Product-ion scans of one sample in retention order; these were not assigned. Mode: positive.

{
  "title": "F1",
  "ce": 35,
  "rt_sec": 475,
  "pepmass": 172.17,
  "masses": [115.9478,126.0119,145.0755,150.9591,154.0428,154.9050,160.1990],
  "heights": [252,254,211,57,999,92,260]
}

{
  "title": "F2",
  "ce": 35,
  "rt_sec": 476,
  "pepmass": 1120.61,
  "masses": [312.6696],
  "heights": [999]
}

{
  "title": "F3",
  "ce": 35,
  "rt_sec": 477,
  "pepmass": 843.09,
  "masses": [606.4612],
  "heights": [999]
}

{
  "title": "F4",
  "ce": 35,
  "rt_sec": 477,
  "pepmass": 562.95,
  "masses": [474.0356,485.4164,517.2137,520.3146,521.9918,546.0413],
  "heights": [278,999,200,632,656,292]
}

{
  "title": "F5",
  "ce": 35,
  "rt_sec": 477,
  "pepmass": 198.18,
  "masses": [67.0256,71.0002,78.9784,81.0415,82.9521,83.8962,92.9662,94.9525,96.9617,98.0188,98.9137,106.9918,111.0392,121.0491,124.0608,124.9543,128.0574,139.0913,151.9856,156.0806,156.9902,161.1912,162.8503,164.9674,168.1672,179.8698,181.1643,189.1196],
  "heights": [68,59,65,87,287,116,108,190,999,165,43,73,186,316,196,107,237,59,110,220,249,167,171,63,158,490,54,63]
}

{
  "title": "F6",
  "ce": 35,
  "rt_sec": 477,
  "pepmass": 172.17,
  "masses": [87.9860,130.9674,155.0514],
  "heights": [109,999,281]
}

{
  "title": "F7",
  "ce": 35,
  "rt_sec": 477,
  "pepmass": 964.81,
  "masses": [936.1023],
  "heights": [999]
}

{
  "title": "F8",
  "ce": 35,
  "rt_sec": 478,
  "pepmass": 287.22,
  "masses": [198.7994,223.2276,225.1665,245.9050,268.9211],
  "heights": [68,139,175,999,62]
}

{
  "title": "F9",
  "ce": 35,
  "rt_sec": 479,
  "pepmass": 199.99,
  "masses": [82.7649,87.7991,111.8731,158.9169],
  "heights": [14,18,54,999]
}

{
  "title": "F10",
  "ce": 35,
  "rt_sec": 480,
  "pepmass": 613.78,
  "masses": [457.8156,544.0961,576.8332],
  "heights": [723,999,813]
}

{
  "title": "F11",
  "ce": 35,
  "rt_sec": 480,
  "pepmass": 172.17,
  "masses": [115.9953,130.8950,153.8738,154.9124],
  "heights": [25,999,82,36]
}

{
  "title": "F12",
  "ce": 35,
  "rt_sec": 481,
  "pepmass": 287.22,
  "masses": [198.8277,200.9543,225.1369,235.0662,258.7528,269.0415,277.9793],
  "heights": [95,46,43,209,75,221,999]
}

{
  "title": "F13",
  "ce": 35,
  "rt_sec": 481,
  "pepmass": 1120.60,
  "masses": [943.9692,1040.2319],
  "heights": [999,565]
}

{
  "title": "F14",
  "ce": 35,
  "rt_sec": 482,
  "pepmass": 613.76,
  "masses": [614.0578],
  "heights": [999]
}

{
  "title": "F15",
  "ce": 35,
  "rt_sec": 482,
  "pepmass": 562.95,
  "masses": [544.0166,544.7923],
  "heights": [999,621]
}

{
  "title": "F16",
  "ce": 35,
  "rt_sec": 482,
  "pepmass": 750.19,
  "masses": [303.7125,659.8749,715.5367],
  "heights": [999,930,912]
}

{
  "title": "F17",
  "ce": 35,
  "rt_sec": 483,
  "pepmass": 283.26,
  "masses": [92.8738,100.9660,110.9954,139.1241,213.0235,237.1286,242.0207,247.2594,265.2543],
  "heights": [363,162,346,112,225,273,195,999,788]
}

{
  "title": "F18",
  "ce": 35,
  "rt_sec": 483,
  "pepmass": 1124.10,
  "masses": [634.3540,765.8506,828.7253,990.6929],
  "heights": [870,287,515,999]
}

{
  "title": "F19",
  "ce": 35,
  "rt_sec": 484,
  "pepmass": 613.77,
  "masses": [188.1153,356.2928,522.9916,567.1945,596.5540],
  "heights": [999,633,625,443,239]
}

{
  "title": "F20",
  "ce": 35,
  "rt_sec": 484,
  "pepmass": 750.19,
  "masses": [713.6263],
  "heights": [999]
}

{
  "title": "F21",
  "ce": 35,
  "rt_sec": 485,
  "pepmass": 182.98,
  "masses": [104.8808,141.9019,165.0914],
  "heights": [21,999,22]
}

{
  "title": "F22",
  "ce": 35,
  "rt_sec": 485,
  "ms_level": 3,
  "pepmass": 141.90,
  "masses": [97.8700,113.9451],
  "heights": [999,78]
}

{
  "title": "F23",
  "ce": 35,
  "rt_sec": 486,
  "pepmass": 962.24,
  "masses": [380.4515],
  "heights": [999]
}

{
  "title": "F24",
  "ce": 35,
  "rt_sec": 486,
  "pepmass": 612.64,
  "masses": [549.0294,566.8853],
  "heights": [858,999]
}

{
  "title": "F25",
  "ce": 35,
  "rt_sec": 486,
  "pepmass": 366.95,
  "masses": [186.1245,252.0353,322.1582,326.0523,335.3747,358.0269],
  "heights": [198,179,771,294,130,999]
}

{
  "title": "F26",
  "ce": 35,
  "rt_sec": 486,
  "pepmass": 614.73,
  "masses": [408.2239,439.1362,586.5186],
  "heights": [185,999,748]
}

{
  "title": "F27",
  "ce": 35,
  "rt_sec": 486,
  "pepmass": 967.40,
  "masses": [551.1974,788.8986,874.4684,911.8078],
  "heights": [218,337,725,999]
}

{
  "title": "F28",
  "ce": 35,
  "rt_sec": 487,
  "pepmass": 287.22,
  "masses": [191.0363,223.2417,241.1861,256.0341],
  "heights": [689,999,151,939]
}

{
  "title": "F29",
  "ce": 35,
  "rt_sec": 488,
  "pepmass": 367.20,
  "masses": [126.8936,280.0633,291.2146,317.8821,344.0873,357.9209],
  "heights": [315,528,999,742,112,138]
}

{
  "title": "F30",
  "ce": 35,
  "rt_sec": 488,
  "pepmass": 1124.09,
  "masses": [637.1292,1100.3115],
  "heights": [938,999]
}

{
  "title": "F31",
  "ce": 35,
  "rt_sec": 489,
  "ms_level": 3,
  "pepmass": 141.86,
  "masses": [56.0273,97.8931,113.8878,122.8689],
  "heights": [11,999,109,19]
}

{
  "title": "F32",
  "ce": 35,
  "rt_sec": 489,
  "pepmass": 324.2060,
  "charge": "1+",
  "masses": [212.0191,268.1409],
  "heights": [22,999]
}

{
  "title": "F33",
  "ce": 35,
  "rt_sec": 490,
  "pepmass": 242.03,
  "masses": [181.2350,195.9694,200.8994,206.0425,212.0717,213.8085,223.1142,224.0588],
  "heights": [30,72,999,18,18,40,50,50]
}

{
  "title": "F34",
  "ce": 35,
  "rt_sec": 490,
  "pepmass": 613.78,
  "masses": [249.6866,595.4749],
  "heights": [915,999]
}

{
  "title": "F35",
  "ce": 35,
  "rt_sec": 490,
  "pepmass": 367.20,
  "masses": [126.8661,144.8345,146.0757,313.3647,317.7588,322.1364,325.0086,326.0395,326.7087,348.9430,349.6518],
  "heights": [46,190,82,801,387,189,125,254,999,92,226]
}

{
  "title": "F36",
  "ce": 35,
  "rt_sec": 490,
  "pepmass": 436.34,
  "masses": [279.2610,296.3474,378.3439,391.0834,417.4519],
  "heights": [81,39,30,999,77]
}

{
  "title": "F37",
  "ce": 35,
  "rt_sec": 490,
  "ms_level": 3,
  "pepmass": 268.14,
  "masses": [212.0522,252.1844],
  "heights": [999,61]
}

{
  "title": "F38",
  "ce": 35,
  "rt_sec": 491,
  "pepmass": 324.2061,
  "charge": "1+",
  "masses": [212.1317,268.1731],
  "heights": [32,999]
}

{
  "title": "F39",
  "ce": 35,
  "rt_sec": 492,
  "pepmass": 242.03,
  "masses": [108.9619,112.0107,135.0770,155.0549,197.1620,198.2437,200.9088,214.8227,224.1322],
  "heights": [62,70,144,156,128,167,999,62,115]
}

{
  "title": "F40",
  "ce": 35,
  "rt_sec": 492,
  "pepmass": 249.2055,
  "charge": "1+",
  "masses": [100.9646,117.0443,158.9177,172.9688,174.9342,176.0417,191.1033,203.0360,205.0593,208.0028,213.1263,219.1963,231.0003],
  "heights": [19,58,19,999,104,23,24,134,28,25,42,42,196]
}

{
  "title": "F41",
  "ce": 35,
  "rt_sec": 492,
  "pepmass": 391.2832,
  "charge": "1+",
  "masses": [149.9872,166.8260,167.8271,279.3053,280.0488,301.1052,341.4196,347.0946],
  "heights": [404,142,141,316,999,245,189,78]
}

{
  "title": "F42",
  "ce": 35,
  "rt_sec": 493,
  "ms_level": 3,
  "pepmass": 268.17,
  "masses": [120.1892,121.0766,212.0525,252.0942],
  "heights": [10,12,999,67]
}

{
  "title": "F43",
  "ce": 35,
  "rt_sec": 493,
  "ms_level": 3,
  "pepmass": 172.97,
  "masses": [97.1201,115.1312,117.0459],
  "heights": [518,423,999]
}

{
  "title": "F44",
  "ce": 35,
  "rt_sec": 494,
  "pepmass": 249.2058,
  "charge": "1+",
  "masses": [97.0909,114.8916,135.0892,172.9154,193.2498,195.1642,207.2322,218.1081,220.9571,229.0577,231.2297,232.0918],
  "heights": [24,332,82,999,51,23,42,31,56,150,107,30]
}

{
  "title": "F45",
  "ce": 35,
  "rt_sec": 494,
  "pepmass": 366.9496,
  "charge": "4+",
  "masses": [144.9378,203.9117,305.6715,313.1936,322.1502,358.0670,381.0651,407.2828,417.1933,423.0249,429.1339,435.1533],
  "heights": [16,10,17,71,22,33,14,42,67,107,486,999]
}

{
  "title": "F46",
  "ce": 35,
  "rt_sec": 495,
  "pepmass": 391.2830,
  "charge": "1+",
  "masses": [148.8560,248.2634,287.2939,380.6700],
  "heights": [430,99,203,999]
}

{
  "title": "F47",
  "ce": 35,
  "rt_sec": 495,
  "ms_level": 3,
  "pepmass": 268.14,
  "masses": [149.0418,184.0564,212.1620,252.1264],
  "heights": [13,52,999,42]
}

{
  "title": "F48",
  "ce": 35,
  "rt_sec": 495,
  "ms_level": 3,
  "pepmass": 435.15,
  "masses": [129.8338,147.1475,251.5222,284.2161,290.2479,311.8043,314.0441,323.8876,332.4107,341.6132,352.4613,362.3491,371.2612,380.8373,381.4938,389.4655,392.3351,393.1157,395.1457,399.3595,405.4964,407.1687,410.9626,417.1771,419.6307,423.2024,429.1695],
  "heights": [11,20,34,25,32,323,29,32,158,56,14,13,30,329,19,23,39,68,154,17,27,437,102,999,13,618,43]
}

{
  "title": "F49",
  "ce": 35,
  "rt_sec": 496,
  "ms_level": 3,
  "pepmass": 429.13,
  "masses": [133.5610,301.3936,312.1828,380.4478,381.2080,386.4241,407.3219,411.4368,417.1427,419.8119],
  "heights": [34,170,156,517,672,285,523,189,999,466]
}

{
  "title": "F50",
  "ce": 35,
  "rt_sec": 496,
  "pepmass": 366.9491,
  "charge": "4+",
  "masses": [317.6400,322.2489,326.4623,357.9794,417.2001,423.1144,429.1337,435.1245,435.8564],
  "heights": [27,65,77,44,114,41,320,999,10]
}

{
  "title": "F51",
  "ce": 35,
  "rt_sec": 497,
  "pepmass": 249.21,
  "masses": [97.1112,114.9242,116.8909,126.9652,172.9016,174.9251,176.9591,190.8956,202.9527,208.7686,212.7494,220.9976,231.0730],
  "heights": [16,350,136,11,999,124,36,21,97,11,23,41,146]
}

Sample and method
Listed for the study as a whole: food metagenome, blank sample
Acquired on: LTQ-FT (Thermo Fisher Scientific)
Run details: organism: food metagenome; food: Yogurt
Study: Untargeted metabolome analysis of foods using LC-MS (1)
